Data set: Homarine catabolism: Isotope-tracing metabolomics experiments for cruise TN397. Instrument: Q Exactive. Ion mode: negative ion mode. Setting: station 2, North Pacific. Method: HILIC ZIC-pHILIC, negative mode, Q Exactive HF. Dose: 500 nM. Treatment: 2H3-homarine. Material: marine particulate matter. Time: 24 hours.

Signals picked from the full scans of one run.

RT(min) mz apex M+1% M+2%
9.19 248.766 4.9e4 - -
9.21 122.035 1.5e5 - -
9.21 99.019 1.2e5 - -
9.21 232.925 7.2e4 - -
9.21 175.072 5.7e4 - -
9.21 216.099 4.1e4 - -
9.24 128.891 2.4e5 - -
9.24 182.093 5.2e4 - -
9.24 156.056 3.9e4 - -
9.26 257.939 1.7e5 - -
9.26 183.067 4.2e4 - -
9.27 471.943 3.8e4 - -
9.29 133.059 4.1e4 - -
9.30 99.019 1.0e5 - -
9.32 142.972 2.0e5 - -
9.32 194.804 4.2e4 - -
9.32 210.059 3.9e4 - -
9.33 61.017 1.6e5 - -
9.33 162.077 7.7e4 - -
9.39 61.001 1.8e5 - -
9.39 61.115 1.0e5 - -
9.39 213.073 4.2e4 - -
9.42 152.995 3.2e5 - -
9.44 259.936 5.3e4 - -
9.46 94.924 3.6e5 - -
9.50 80.916 3.6e5 - -
9.50 132.867 8.8e4 - -
9.53 108.901 4.0e4 - -
9.56 132.056 4.0e5 - -
9.56 80.024 8.1e4 - -
9.59 61.017 3.5e5 - -
9.59 114.055 1.5e5 - -
9.59 248.767 3.8e4 - -
9.62 61.017 2.6e5 - -
9.66 180.066 5.5e4 - -
9.67 150.055 5.2e4 - -
9.69 282.085 7.3e4 - -
9.69 187.097 6.0e4 - -
9.70 107.043 2.3e5 - -
9.70 76.987 1.4e5 - -
9.70 80.024 9.3e4 - -
9.70 99.019 9.2e4 - -
9.70 152.046 4.8e4 - -
9.76 89.969 3.4e5 - -
9.76 318.061 1.0e5 - -
9.78 109.040 4.0e5 - -
9.78 66.009 1.9e5 - -
9.78 122.035 1.9e5 - -
9.78 172.028 1.2e5 - -
9.78 179.057 6.8e4 - -
9.78 105.018 5.2e4 - -
9.78 168.033 4.6e4 - -
9.78 174.078 4.5e4 - -
9.81 87.971 4.5e5 - -
9.81 61.001 1.6e5 - -
9.81 131.001 4.2e4 - -
9.82 122.035 1.6e5 - -
9.82 99.019 9.3e4 - -
9.82 150.030 4.0e4 - -
9.84 353.988 3.8e4 - -
9.86 480.909 6.5e4 - -
9.86 112.014 5.5e4 - -
9.87 115.075 9.7e4 - -
9.87 61.998 3.9e4 - -
9.89 61.017 1.4e5 - -
9.89 143.045 8.4e4 - -
9.90 452.137 7.3e4 - -
9.90 112.984 4.0e4 - -
9.92 155.011 2.8e5 - -
9.92 149.045 9.5e4 - -
9.92 115.075 8.4e4 - -
9.92 99.019 6.9e4 - -
9.92 164.038 4.8e4 - -
9.92 159.077 4.2e4 - -
9.93 162.096 2.5e5 - -
9.93 414.163 1.1e5 27 -
9.95 450.140 2.2e5 19 -
9.99 277.087 4.3e4 - -
10.02 167.012 4.0e5 - -
10.02 115.075 8.3e4 - -
10.02 250.049 7.1e4 - -
10.04 289.070 2.8e5 12 29
10.04 76.987 1.0e5 - -
10.05 187.061 1.3e5 - -
10.05 99.008 3.8e4 - -
10.07 166.063 1.9e5 - -
10.07 202.040 1.4e5 - -
10.07 141.066 4.4e4 - -
10.09 204.037 1.0e5 - -
10.09 168.060 6.4e4 - -
10.12 109.040 3.7e5 - -
10.12 94.924 3.6e5 - -
10.12 91.029 2.9e5 5 -
10.12 99.019 7.7e4 - -
10.15 183.067 4.0e4 - -
10.16 435.490 4.1e4 - -
10.22 61.017 1.1e5 - -
10.24 99.019 6.2e4 - -
10.24 327.120 6.1e4 - -
10.24 498.991 4.0e4 - -
10.25 245.114 8.8e4 - -
10.27 108.919 1.6e5 - -
10.27 381.488 4.2e4 - -
10.31 838.007 6.4e4 42 -
10.31 225.017 5.4e4 - -
10.31 693.337 5.3e4 - -
10.33 128.891 4.2e5 - -
10.33 246.982 1.4e5 - -
10.33 695.999 4.3e4 - -
10.35 61.017 1.8e5 - -
10.35 96.921 8.0e4 - -
10.35 358.980 7.3e4 - -
10.35 694.002 6.3e4 - -
10.35 382.486 6.2e4 - -
10.35 598.494 5.9e4 - -
10.35 694.668 4.4e4 - -
10.35 352.989 4.3e4 - -
10.35 595.498 4.2e4 - -
10.36 328.484 1.3e5 - -
10.36 167.020 7.2e4 - -
10.36 622.999 7.1e4 - -
10.36 154.027 5.1e4 - -
10.36 191.056 5.0e4 - -
10.36 196.074 4.0e4 - -
10.38 91.966 1.2e5 - -
10.38 299.986 1.1e5 - -
10.38 513.996 4.1e4 - -
10.38 514.995 4.0e4 - -
10.38 123.901 3.9e4 - -
10.39 543.494 4.2e4 - -
10.41 106.922 1.6e5 - -
10.41 252.973 6.2e4 - -
10.41 569.995 4.8e4 - -
10.41 488.493 4.7e4 - -
10.41 465.985 4.3e4 - -
10.42 145.069 4.0e5 - -
10.42 301.983 2.8e5 - -
10.42 123.948 2.5e5 - -
10.42 331.480 8.8e4 - -
10.42 490.490 7.5e4 - -
10.42 408.988 5.3e4 - -
10.42 384.483 5.1e4 - -
10.42 332.479 4.9e4 - -
10.42 570.993 4.3e4 - -
10.42 500.322 4.0e4 - -
10.42 492.487 3.9e4 - -
10.44 197.973 4.1e5 - -
10.44 94.924 3.5e5 - -
10.44 119.089 2.4e5 - -
10.44 303.980 2.0e5 - -
10.44 356.983 1.5e5 - -
10.44 460.993 1.4e5 - -
10.44 355.985 1.4e5 - -
10.44 407.989 1.0e5 - -
10.44 199.970 1.0e5 - -
10.44 515.993 9.4e4 - -
10.44 461.991 8.1e4 - -
10.44 466.984 7.3e4 - -
10.44 353.988 7.1e4 - -
10.44 436.488 6.7e4 - -
10.44 623.997 6.6e4 - -
10.44 437.487 5.1e4 - -
10.44 162.073 4.5e4 - -
10.44 498.326 4.3e4 - -
10.45 462.990 2.0e5 36 64
10.45 354.986 1.8e5 - -
10.45 160.061 1.8e5 - -
10.45 124.006 1.7e5 - -
10.45 329.483 1.7e5 - -
10.45 409.986 1.2e5 40 59
10.45 305.977 9.4e4 - -
10.45 327.486 7.7e4 - -
10.45 110.916 6.5e4 - -
10.45 164.086 5.6e4 - -
10.45 695.334 4.9e4 - -
10.45 836.009 4.4e4 - -
10.45 840.003 4.3e4 - -
10.45 146.966 4.1e4 - -
10.45 568.996 3.9e4 - -
10.47 144.969 3.1e5 - -
10.47 277.093 2.0e5 - -
10.47 250.976 1.7e5 - -
10.47 330.482 1.4e5 - -
10.47 203.056 1.1e5 - -
10.47 146.866 1.1e5 - -
10.47 489.492 9.2e4 - -
10.47 624.995 7.0e4 50 -
10.47 516.991 5.9e4 - -
10.47 596.497 5.8e4 - -
10.47 622.000 5.7e4 - -
10.47 597.495 5.2e4 - -
10.47 491.489 4.9e4 - -
10.47 148.863 4.2e4 - -
10.47 837.340 4.0e4 - -
10.47 434.491 3.8e4 - -
10.49 125.945 2.6e5 - -
10.49 127.050 1.4e5 - -
10.49 127.942 9.7e4 - -
10.49 517.990 9.4e4 - -
10.49 357.982 7.7e4 - -
